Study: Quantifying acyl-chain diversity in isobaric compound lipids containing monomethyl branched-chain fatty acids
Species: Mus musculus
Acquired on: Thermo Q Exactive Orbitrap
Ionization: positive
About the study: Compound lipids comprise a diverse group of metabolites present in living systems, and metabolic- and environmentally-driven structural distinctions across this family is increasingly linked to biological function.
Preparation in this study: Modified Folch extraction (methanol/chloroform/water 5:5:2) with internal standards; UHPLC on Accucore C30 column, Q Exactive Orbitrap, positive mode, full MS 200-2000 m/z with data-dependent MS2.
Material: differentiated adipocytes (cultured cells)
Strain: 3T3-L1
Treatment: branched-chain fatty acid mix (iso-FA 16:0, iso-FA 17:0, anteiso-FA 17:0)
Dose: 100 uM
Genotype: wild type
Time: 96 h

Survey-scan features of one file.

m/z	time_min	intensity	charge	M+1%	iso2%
740.5548	19.83	7.2e5	1	43	-
820.7384	19.83	6.2e5	-	-	-
816.5875	19.83	6.1e5	1	58	-
791.5745	19.83	5.6e5	-	-	-
763.5292	19.83	5.5e5	-	-	-
790.5699	19.83	5.1e5	-	-	-
370.3540	19.83	4.6e5	-	-	-
820.5820	19.83	4.2e5	1	51	-
625.5179	19.83	3.7e5	1	35	-
824.7672	19.83	3.5e5	-	-	-
814.5094	19.83	2.7e5	-	-	-
532.5086	19.83	2.5e5	-	-	-
708.5760	19.83	2.3e5	-	-	-
810.4995	19.83	2.2e5	-	-	-
778.5887	19.85	1.5e6	1	69	-
704.5555	19.85	1.5e6	1	46	-
383.1398	19.85	7.8e5	1	23	-
820.6185	19.85	5.7e5	1	47	-
721.5072	19.85	4.3e5	-	-	-
838.5578	19.85	4.3e5	1	63	-
236.0832	19.85	3.8e5	-	-	-
824.5395	19.85	3.0e5	-	-	-
641.5490	19.85	2.3e5	-	-	-
251.0462	19.85	2.1e5	-	-	-
327.0773	19.86	1.7e6	1	18	-
832.5812	19.86	1.4e6	1	58	-
707.4923	19.86	1.4e6	-	-	-
706.4946	19.86	1.2e6	-	-	-
694.4953	19.86	1.0e6	1	37	-
591.5340	19.86	1.0e6	1	49	-
607.3905	19.86	9.2e5	1	40	-
1342.9255	19.86	8.2e5	1	87	55
812.5436	19.86	7.0e5	1	38	-
439.2027	19.86	4.9e5	1	17	-
822.5381	19.86	4.1e5	-	-	-
495.2651	19.86	2.9e5	-	-	-
1325.8970	19.86	2.9e5	1	68	-
851.5586	19.86	2.1e5	-	-	-
754.5717	19.88	1.3e6	1	46	-
696.5746	19.88	5.0e5	1	40	-
818.7222	19.88	2.4e5	-	-	-
369.3508	19.89	1.8e6	-	-	-
726.5030	19.89	1.6e6	1	44	-
856.5806	19.89	1.2e6	1	42	16
563.5025	19.89	1.0e6	1	40	-
714.5881	19.89	7.7e5	1	52	-
752.5193	19.89	7.0e5	1	58	-
589.5182	19.89	4.6e5	1	56	-
800.6062	19.89	4.5e5	-	-	-
787.5529	19.89	3.3e5	-	-	-
629.5499	19.89	2.8e5	-	-	-
748.4859	19.89	2.3e5	-	-	-
1486.0847	19.89	2.2e5	-	-	-
822.7536	19.91	7.9e5	-	-	-
850.7831	19.91	6.6e5	1	37	-
848.7676	19.91	6.2e5	1	80	-
821.7418	19.91	4.3e5	-	-	-
876.8006	19.91	3.5e5	-	-	-
846.7524	19.91	3.2e5	1	66	-
802.5701	19.91	2.3e5	-	-	-
788.5460	19.91	2.2e5	-	-	-
825.7696	19.91	2.1e5	-	-	-
731.6050	19.92	8.9e5	1	44	-
733.6440	19.92	2.9e5	-	-	-
1428.0419	19.92	2.4e5	1	107	63
780.5893	19.93	1.8e6	1	52	-
696.4935	19.93	7.5e5	1	37	-
484.2811	19.93	3.7e5	1	29	-
1474.0634	19.93	3.5e5	1	88	-
1448.0451	19.93	3.5e5	1	113	57
768.4915	19.93	3.2e5	1	63	-
364.2603	19.93	3.1e5	-	-	-
1478.0552	19.93	2.7e5	1	76	98
1454.0554	19.93	2.6e5	1	73	-
266.2836	19.93	2.1e5	-	-	-
825.6484	19.95	3.0e5	1	60	-
609.5236	19.95	2.3e5	1	36	-
784.5230	19.96	2.9e5	1	64	-
720.6093	19.96	2.1e5	-	-	-
1484.1037	19.98	4.3e5	1	98	56
1481.0699	19.98	2.2e5	1	46	-
776.5578	19.99	1.3e6	1	56	-
792.5886	19.99	4.1e5	-	-	-
758.5582	19.99	3.9e5	-	-	-
1506.0837	19.99	3.3e5	1	90	69
1533.1022	19.99	2.8e5	1	52	-
521.4559	19.99	2.8e5	1	31	-
794.5049	19.99	2.4e5	1	42	-
1468.1330	19.99	2.2e5	1	87	-
1494.1459	20.01	1.0e6	1	96	39
1510.1203	20.01	4.3e5	1	91	-
556.4928	20.01	4.1e5	1	34	-
561.4483	20.01	3.3e5	-	-	-
632.5233	20.01	2.5e5	-	-	-
850.5533	20.03	5.7e5	-	-	-
824.5565	20.03	3.1e5	1	45	-
1546.1781	20.05	1.8e6	1	89	51
587.4641	20.05	7.8e5	1	41	-
795.5720	20.05	5.3e5	2	70	-
761.6450	20.05	4.0e5	-	-	-
1573.1939	20.05	3.1e5	-	-	-
1175.3618	20.05	2.5e5	2	123	-
840.5252	20.05	2.1e5	1	64	-
311.2573	20.06	1.3e6	1	20	-
753.5894	20.06	1.2e6	1	45	16
798.5411	20.06	1.1e6	1	54	27
547.4715	20.06	9.6e5	1	35	-
783.0682	20.06	5.5e5	-	-	-
1568.1607	20.06	4.0e5	1	87	-
565.4824	20.06	2.8e5	-	-	-
1542.1433	20.08	8.9e5	1	91	48
824.6151	20.08	5.2e5	1	53	21
1491.1798	20.08	3.0e5	1	110	44
1162.3552	20.08	3.0e5	2	156	-
1508.1637	20.08	2.8e5	1	112	-
760.6570	20.09	1.2e6	1	49	-
1570.1764	20.11	8.8e5	1	89	55
756.5901	20.11	5.0e5	1	42	-
851.5584	20.11	3.7e5	-	-	-
760.6423	20.11	3.3e5	-	-	-
778.5678	20.11	2.5e5	-	-	-
1553.1337	20.12	2.4e5	-	-	-
848.5560	20.12	2.4e5	-	-	-
750.5566	20.13	1.6e6	1	46	-
706.5736	20.13	1.1e6	1	42	11
814.5328	20.13	6.2e5	1	53	-
1220.3433	20.13	5.2e5	1	91	89
732.5494	20.13	4.7e5	-	-	-
747.5723	20.13	3.1e5	-	-	-
712.5270	20.15	1.7e6	1	38	11
733.5908	20.15	6.2e5	-	-	-
666.6390	20.15	3.6e5	1	50	-
858.5973	20.15	2.9e5	1	66	-
783.6329	20.15	2.4e5	1	51	-
911.5620	20.15	2.2e5	1	64	-
906.6061	20.15	2.1e5	1	56	-
629.5497	20.16	1.4e6	1	43	10
816.6083	20.16	7.2e5	1	45	-
638.5353	20.16	2.4e5	1	49	-
610.5035	20.18	7.0e5	1	41	10
625.6231	20.18	3.4e5	1	61	-
264.2681	20.18	2.7e5	-	-	-
950.7773	20.18	2.7e5	1	64	-
639.6383	20.18	2.3e5	1	43	-
760.5270	20.19	1.5e6	1	45	-
732.5869	20.19	1.2e6	-	-	-
689.5306	20.19	8.4e5	-	-	-
782.5078	20.19	3.1e5	1	41	-
889.5801	20.19	2.9e5	-	-	-
582.5563	20.19	2.8e5	1	35	-
520.4357	20.21	4.2e5	1	35	-
710.5092	20.21	3.1e5	1	39	-
786.5414	20.22	7.2e5	1	44	-
757.6215	20.24	1.4e6	1	48	11
584.5608	20.24	4.3e5	1	37	-
779.6027	20.24	3.8e5	1	31	-
692.5219	20.24	3.6e5	1	36	-
608.5247	20.24	2.8e5	1	35	-
750.5451	20.25	1.6e6	1	45	-
696.6491	20.25	3.1e5	1	55	-
772.5245	20.25	2.7e5	1	72	-
790.5711	20.27	3.2e5	1	67	-
766.5346	20.28	1.1e6	1	43	-
794.6039	20.29	1.4e6	1	58	-
751.5924	20.29	6.4e5	1	20	-
820.5825	20.29	6.0e5	1	53	-
603.5342	20.29	3.4e5	1	31	-
774.5419	20.29	2.3e5	-	-	-
818.6045	20.29	2.1e5	1	52	-
740.5196	20.31	1.8e6	1	47	-
728.6029	20.31	9.4e5	1	41	11
577.5187	20.31	7.5e5	1	42	-
710.5923	20.31	5.0e5	1	50	-
762.5005	20.31	3.2e5	1	35	-
546.5239	20.31	3.2e5	1	41	-
824.6156	20.32	1.1e6	1	50	15
745.6211	20.32	6.7e5	1	50	-
1486.0841	20.32	3.6e5	1	99	50
1508.0642	20.32	2.9e5	1	77	47
564.5343	20.32	2.3e5	1	41	-
819.6579	20.32	2.2e5	1	34	-
764.5728	20.34	9.5e5	1	66	-
714.5427	20.35	9.6e5	1	43	12
757.5574	20.35	6.3e5	1	30	-
627.5343	20.35	5.1e5	1	47	-
1536.0976	20.35	3.5e5	1	95	57
1558.0805	20.35	3.0e5	1	74	41
869.6732	20.35	2.8e5	1	55	-
690.5358	20.35	2.1e5	-	-	-
812.5166	20.37	5.0e5	1	51	13
816.5511	20.37	3.5e5	1	65	17
733.6213	20.38	4.5e5	1	50	-
836.6150	20.40	5.0e5	1	58	-
796.6196	20.41	6.9e5	1	56	-
822.7540	20.41	5.4e5	1	42	-
848.7685	20.41	4.2e5	-	-	-
821.7407	20.41	2.1e5	-	-	-
834.5974	20.42	6.5e5	1	59	-
822.5979	20.42	4.5e5	1	47	-
838.6305	20.42	2.9e5	-	-	-
605.5501	20.42	2.3e5	1	46	-
575.4641	20.44	1.3e6	1	39	8
570.5085	20.44	9.1e5	1	39	-
535.4719	20.44	4.3e5	1	46	-
785.5861	20.44	3.3e5	-	-	-
591.4388	20.44	2.1e5	1	36	-
1294.3649	20.45	2.7e5	-	-	-
797.0826	20.45	2.3e5	-	-	-
770.6050	20.47	1.2e6	1	52	-
601.4799	20.47	1.2e6	1	39	6
766.5734	20.47	7.3e5	1	42	-
812.5576	20.47	6.7e5	1	52	33
864.5701	20.47	4.7e5	1	61	-
311.2575	20.47	4.2e5	1	19	-
1295.3647	20.47	3.8e5	1	95	65
854.5404	20.47	3.3e5	1	47	36
561.4882	20.47	2.7e5	1	37	-
706.5370	20.47	2.5e5	1	50	-
325.2732	20.47	2.3e5	-	-	-
299.2575	20.47	2.2e5	-	-	-
596.5244	20.48	1.2e6	1	39	-
540.5344	20.50	5.3e5	1	45	-
782.6053	20.50	2.6e5	1	54	-
794.6044	20.51	6.4e5	1	48	-
745.6221	20.51	5.0e5	-	-	-
768.5865	20.53	8.8e5	1	51	-
778.5341	20.53	3.2e5	1	50	-
720.5895	20.54	1.8e6	1	47	12
748.5249	20.54	1.5e6	1	46	-
776.5571	20.54	1.2e6	1	59	-
598.5038	20.54	1.0e6	1	35	10
774.5426	20.54	9.8e5	1	47	-
798.5399	20.54	3.3e5	1	51	-
282.2785	20.56	1.4e6	1	19	-
596.6090	20.56	1.3e6	1	41	10
782.5687	20.56	1.3e6	1	46	-
581.5723	20.56	7.3e5	-	-	-
797.6521	20.56	4.4e5	1	50	-
770.5073	20.56	4.4e5	1	41	-
595.5877	20.56	4.4e5	-	-	-
281.2946	20.56	3.3e5	1	23	-
575.4904	20.56	2.8e5	1	45	-
680.5820	20.56	2.3e5	1	42	26
652.5506	20.57	1.1e6	1	45	-
629.4744	20.57	9.0e5	1	41	-
772.6201	20.57	7.6e5	1	49	-
1096.0451	20.57	5.0e5	1	71	34
804.5468	20.58	6.5e5	1	41	-
663.4948	20.58	2.8e5	1	49	-
796.5241	20.58	2.7e5	1	55	-
666.5658	20.58	2.2e5	1	54	-
658.5393	20.60	3.5e5	1	46	-
790.5600	20.60	2.8e5	-	-	-
537.3948	20.61	5.7e5	1	32	-
534.5240	20.61	5.1e5	1	41	-
552.5346	20.61	2.9e5	1	50	-
588.5012	20.61	2.1e5	1	36	-
515.4122	20.63	1.4e6	1	34	-
838.6313	20.63	8.9e5	1	48	13
532.4391	20.63	8.6e5	1	31	-
560.4704	20.63	7.8e5	1	36	-
794.5686	20.63	5.2e5	1	53	-
735.6602	20.63	4.1e5	1	53	-
758.5661	20.63	3.3e5	1	53	-
1263.8293	20.63	2.5e5	1	69	28
1285.8122	20.63	2.4e5	1	83	32
706.5370	20.63	2.2e5	-	-	-
736.6081	20.64	1.0e6	1	54	22
784.5823	20.64	1.0e6	-	-	-
732.5889	20.66	1.3e6	1	49	-
430.2430	20.66	3.9e5	-	-	-
710.5925	20.66	3.6e5	1	48	18
796.6211	20.66	3.3e5	1	43	-
568.5655	20.66	2.9e5	1	37	-
826.6315	20.66	2.4e5	-	-	-
754.5351	20.67	1.6e6	1	49	-
834.5977	20.67	1.4e6	1	49	-
776.5163	20.67	5.2e5	1	39	11
758.6052	20.67	4.2e5	1	37	-
764.6396	20.67	3.3e5	1	76	28
436.3289	20.67	3.1e5	-	-	-
591.5343	20.67	3.0e5	1	41	-
465.3575	20.67	2.6e5	1	30	-
770.5691	20.69	1.3e6	1	45	-
792.5505	20.69	2.7e5	-	-	-
676.5273	20.69	2.1e5	1	36	-
724.5246	20.72	1.2e6	1	47	-
766.5741	20.72	9.8e5	1	47	-
750.5395	20.72	4.4e5	1	39	-
746.5068	20.72	3.5e5	1	48	-
822.7537	20.72	2.5e5	1	46	-
850.7842	20.72	2.1e5	1	57	-
435.3213	20.73	7.9e5	-	-	-
762.5413	20.73	6.2e5	1	43	-
650.5351	20.73	3.7e5	1	40	-
506.4198	20.73	2.4e5	-	-	-
774.5404	20.74	1.3e6	1	42	-
796.5227	20.74	3.8e5	1	45	-
760.6206	20.75	4.6e5	1	53	-
814.6291	20.77	1.2e6	1	51	17
778.5742	20.77	8.9e5	1	50	-
1369.3832	20.77	3.0e5	1	96	81
800.5561	20.77	2.9e5	1	55	20
836.6096	20.77	2.3e5	1	43	-
734.6047	20.77	7.3e5	1	51	-
785.5865	20.78	5.5e5	-	-	-
826.5714	20.80	8.1e5	1	52	20
813.6075	20.80	3.0e5	-	-	-
878.5855	20.82	6.3e5	1	51	16
422.3259	20.82	5.4e5	-	-	-
563.4641	20.82	5.0e5	1	31	-
868.5558	20.82	4.5e5	1	65	44
634.5397	20.82	4.4e5	1	42	-
811.0986	20.82	4.3e5	-	-	-
796.6203	20.82	3.0e5	1	54	-
895.5765	20.82	2.9e5	1	43	-
1576.2266	20.82	2.8e5	1	116	51
558.5084	20.82	2.2e5	-	-	-
523.4717	20.82	2.1e5	1	40	-
796.5840	20.83	1.2e6	1	49	-
785.6529	20.83	1.2e6	1	54	12
660.5551	20.83	4.8e5	1	47	21
826.6301	20.83	4.0e5	1	39	-
807.6338	20.83	2.8e5	1	43	-
639.4957	20.83	2.5e5	1	58	-
665.5100	20.85	3.1e5	1	50	-
818.5668	20.85	2.4e5	1	42	-
313.2731	20.86	1.2e6	1	22	-
605.4538	20.86	8.1e5	1	40	13
311.2575	20.88	1.7e6	1	20	-
792.5508	20.88	1.4e6	1	49	11
575.5029	20.88	8.1e5	1	48	-
339.2888	20.88	7.1e5	1	26	-
638.5704	20.88	4.6e5	1	44	-
567.4975	20.88	4.6e5	1	46	-
631.4695	20.88	4.2e5	1	49	-
979.7564	20.88	3.7e5	1	53	24
593.5129	20.88	3.4e5	1	43	-
698.2542	20.88	2.2e5	1	55	56
1155.9709	20.88	2.1e5	1	66	32
781.6201	20.89	6.2e5	1	47	11
814.5317	20.89	4.4e5	1	58	16
833.6501	20.92	1.4e6	1	58	14
822.6596	20.92	3.8e5	1	48	25
694.5973	20.93	6.7e5	1	49	23
680.5819	20.93	6.6e5	1	45	27
738.5402	20.93	5.3e5	1	41	-
708.6130	20.93	4.5e5	1	40	-
722.6285	20.93	3.5e5	1	53	-
367.2837	20.93	3.2e5	1	29	-
586.5039	20.93	2.3e5	1	44	-
617.4748	20.95	6.8e5	1	38	-
659.4642	20.95	4.5e5	1	48	16
798.5978	20.98	6.3e5	1	53	-
551.5507	20.99	5.6e5	1	52	13
802.6314	21.01	1.7e6	1	57	22
548.5397	21.01	1.0e6	1	41	9
566.5502	21.01	7.0e5	1	39	-
724.6082	21.01	5.7e5	1	51	-
652.6709	21.01	3.8e5	1	42	-
750.6232	21.01	3.0e5	1	63	-
588.5322	21.02	3.9e5	1	57	-
824.6134	21.02	3.8e5	1	45	-
605.5496	21.02	3.5e5	1	46	-
1443.4027	21.02	2.3e5	1	107	98
790.5314	21.04	7.4e5	1	47	15
807.6348	21.04	7.2e5	1	47	16
754.5738	21.05	1.6e6	1	50	-
780.5893	21.05	6.0e5	1	47	-
822.7534	21.05	5.0e5	1	57	-
820.7379	21.05	4.9e5	-	-	-
848.7697	21.05	4.4e5	1	58	-
850.7840	21.05	3.8e5	-	-	-
784.5842	21.05	3.5e5	-	-	-
824.7680	21.05	2.6e5	-	-	-
778.6169	21.08	9.2e5	1	44	12
612.5917	21.08	8.3e5	1	43	9
756.6337	21.08	4.2e5	1	54	12
776.5573	21.08	3.7e5	1	54	-
563.5028	21.09	5.9e5	-	-	-
327.2888	21.09	2.9e5	1	25	-
664.5504	21.10	4.1e5	1	54	-
830.6477	21.10	3.8e5	1	50	17
619.4690	21.10	3.3e5	1	40	-
311.2575	21.10	3.1e5	-	-	-
803.5425	21.13	1.1e6	-	-	-
469.3282	21.13	3.3e5	-	-	-
429.2397	21.15	1.4e6	-	-	-
822.7537	21.15	2.5e5	-	-	-
840.6470	21.15	2.3e5	1	48	-
821.6502	21.17	4.0e5	1	56	16
799.6684	21.18	1.5e6	1	55	14
832.2399	21.18	1.3e6	1	75	59
605.5836	21.18	2.7e5	1	44	-
772.6204	21.18	2.2e5	1	49	-
610.5392	21.19	4.9e5	1	38	10
577.4796	21.20	8.1e5	1	39	8
782.6489	21.20	2.2e5	1	36	-
760.5841	21.22	4.5e5	1	59	-
804.6335	21.22	4.0e5	1	39	14
